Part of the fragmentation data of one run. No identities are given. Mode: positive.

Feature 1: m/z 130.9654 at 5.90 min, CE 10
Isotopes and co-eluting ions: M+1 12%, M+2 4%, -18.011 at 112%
66.494 100
70.475 88
73.828 88
83.929 88

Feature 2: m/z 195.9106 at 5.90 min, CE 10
69.960 79
71.021 79
73.057 79
76.982 74
100.139 74
115.962 100
123.166 74
139.946 74

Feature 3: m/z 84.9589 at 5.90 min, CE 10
52.070 93
55.941 100
55.970 100
65.961 100

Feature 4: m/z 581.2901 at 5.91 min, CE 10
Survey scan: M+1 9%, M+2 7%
69.041 10
90.950 13
102.045 10
135.123 11
177.784 11
190.853 11
268.833 10
334.049 16
354.816 12
380.943 27
388.747 10
389.230 11
402.797 16
454.350 11
485.260 11
512.955 11
581.285 100

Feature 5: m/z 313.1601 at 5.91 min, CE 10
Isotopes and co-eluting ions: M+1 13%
53.009 12
59.940 11
70.101 24
120.010 11
183.075 11
184.868 26
195.864 15
223.080 12
228.039 29
228.177 11
313.158 100
313.164 91

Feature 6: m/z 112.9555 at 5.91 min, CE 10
53.519 94
65.552 88
70.926 88
85.664 100
91.624 92

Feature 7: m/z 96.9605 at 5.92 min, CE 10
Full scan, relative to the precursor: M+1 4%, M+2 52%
58.684 5
59.120 4
67.426 4
74.127 5
74.279 4
82.683 5
88.378 4
94.834 100
94.874 5

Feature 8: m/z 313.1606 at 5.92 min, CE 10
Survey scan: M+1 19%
51.018 14
91.068 14
102.130 15
121.139 15
171.853 16
173.965 15
252.766 100
305.988 25
310.953 15
313.158 89
313.164 42

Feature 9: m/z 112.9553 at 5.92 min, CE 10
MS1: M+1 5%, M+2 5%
52.479 52
56.530 78
63.858 56
70.696 70
72.862 56
74.758 52
79.545 56
86.164 52
90.344 100
91.042 56
111.282 52

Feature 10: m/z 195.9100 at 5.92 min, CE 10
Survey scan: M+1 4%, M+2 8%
51.983 48
58.023 48
62.085 52
72.044 84
72.054 48
74.051 65
91.898 45
94.060 48
104.968 45
113.961 58
116.109 100
117.985 52
167.002 48
194.030 48

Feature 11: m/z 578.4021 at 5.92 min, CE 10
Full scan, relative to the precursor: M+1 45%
73.961 13
182.231 10
183.877 10
190.959 11
213.235 12
241.973 21
265.150 10
273.223 20
300.186 11
399.018 10
417.331 18
482.113 14
507.293 11
572.030 10
578.395 75
578.408 100

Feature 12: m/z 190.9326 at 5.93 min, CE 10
71.946 48
81.071 45
85.909 45
92.951 74
105.962 96
112.954 100
125.858 48
129.862 48
135.080 84
168.815 45

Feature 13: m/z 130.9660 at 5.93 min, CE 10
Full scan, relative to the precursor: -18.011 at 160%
57.871 100
60.540 100
66.011 88
69.407 94
75.341 88
82.521 88
92.200 94
104.919 94

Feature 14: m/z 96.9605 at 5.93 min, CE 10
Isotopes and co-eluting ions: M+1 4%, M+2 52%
52.869 92
60.531 88
66.522 94
68.903 100
76.477 100

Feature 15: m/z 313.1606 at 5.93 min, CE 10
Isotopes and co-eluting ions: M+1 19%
66.097 9
112.923 17
181.098 11
183.117 100
243.176 26
310.786 16
311.244 9
313.160 47

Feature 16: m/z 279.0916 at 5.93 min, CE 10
65.042 13
142.997 12
151.868 31
151.917 24
154.894 20
173.053 17
201.039 14
201.049 38
201.082 36
205.116 26
240.910 13
250.804 12
279.089 100

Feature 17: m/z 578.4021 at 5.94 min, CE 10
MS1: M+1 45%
96.072 23
240.754 23
307.067 22
309.832 23
340.249 23
351.660 41
384.266 22
406.191 22
410.711 23
457.094 28
478.950 89
524.913 23
560.392 36
566.108 30
578.403 100

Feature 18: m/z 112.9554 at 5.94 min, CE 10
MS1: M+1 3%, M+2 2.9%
51.811 27
52.610 27
58.674 27
63.577 29
64.695 27
66.584 29
68.105 33
73.362 29
75.250 31
75.784 27
77.329 27
78.277 29
79.849 100
83.998 29
109.103 27

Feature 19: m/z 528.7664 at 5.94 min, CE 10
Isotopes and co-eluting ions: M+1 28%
181.828 100
181.883 4
240.016 13
396.696 4
528.767 45

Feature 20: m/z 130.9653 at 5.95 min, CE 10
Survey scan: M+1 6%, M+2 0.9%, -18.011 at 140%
67.629 93
81.136 93
84.290 93
119.911 100

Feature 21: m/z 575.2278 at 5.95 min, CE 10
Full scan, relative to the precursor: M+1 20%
126.130 7
131.999 4
191.007 7
244.906 100
245.201 36
288.112 7
311.103 5
329.119 9
329.127 6
410.138 4
421.215 9
515.200 9
575.227 91

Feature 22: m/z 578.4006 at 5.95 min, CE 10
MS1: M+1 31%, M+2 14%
77.079 5
79.059 4
127.112 100
145.098 6
163.148 8
167.870 5
253.142 5
273.216 5
291.072 9
335.743 5
355.015 4
416.991 6
420.290 5
460.651 5
489.114 5
501.991 5
531.377 5
533.646 5
533.677 5
559.244 5
578.401 18

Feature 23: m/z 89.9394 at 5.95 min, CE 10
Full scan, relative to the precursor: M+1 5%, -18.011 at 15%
62.975 100
77.984 94
79.958 94
88.098 100

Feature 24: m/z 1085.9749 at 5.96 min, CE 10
57.903 29
67.021 29
186.175 27
235.756 31
372.670 100
445.901 27
503.881 27
522.727 29
571.113 29
619.958 37
634.088 29
668.033 29
760.705 33
877.604 27
884.038 29
892.489 29
977.941 27
1006.742 29
1011.132 27
1080.117 33

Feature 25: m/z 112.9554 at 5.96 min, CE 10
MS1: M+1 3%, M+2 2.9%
54.997 88
62.025 94
72.004 94
104.023 100

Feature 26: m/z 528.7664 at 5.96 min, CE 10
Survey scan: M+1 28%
68.920 6
75.961 7
219.002 6
243.011 8
245.027 9
308.743 6
342.240 7
344.010 11
384.064 6
417.273 11
435.163 11
440.145 6
443.720 8
465.674 6
491.773 6
512.664 6
528.765 100

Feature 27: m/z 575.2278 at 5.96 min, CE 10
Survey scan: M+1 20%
114.093 9
197.076 9
209.154 3
263.174 15
274.912 4
329.118 17
366.241 4
406.090 4
426.470 4
430.741 3
438.249 5
444.073 6
516.212 14
566.451 4
575.224 100

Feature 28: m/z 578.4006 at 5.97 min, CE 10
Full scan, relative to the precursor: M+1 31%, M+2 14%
121.102 23
130.967 11
176.203 11
201.939 11
231.132 12
269.102 17
273.224 21
290.030 12
328.738 11
329.120 13
393.667 11
407.117 11
409.911 11
418.890 13
431.338 11
461.373 12
498.257 11
512.730 29
517.315 11
578.396 100

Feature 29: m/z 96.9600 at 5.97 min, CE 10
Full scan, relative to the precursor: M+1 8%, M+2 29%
55.450 84
61.839 56
67.966 56
68.850 60
69.669 56
79.408 60
88.036 100

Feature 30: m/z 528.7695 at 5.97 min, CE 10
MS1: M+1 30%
200.191 100
240.108 9
246.926 18
267.177 9
298.273 12
301.091 9
326.904 9
340.325 9
380.031 12
406.260 10
426.316 9
457.202 18
457.708 20
471.088 11
498.001 9
501.110 13
508.101 22
521.825 11
528.763 32

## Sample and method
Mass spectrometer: Waters SYNAPT G2-S
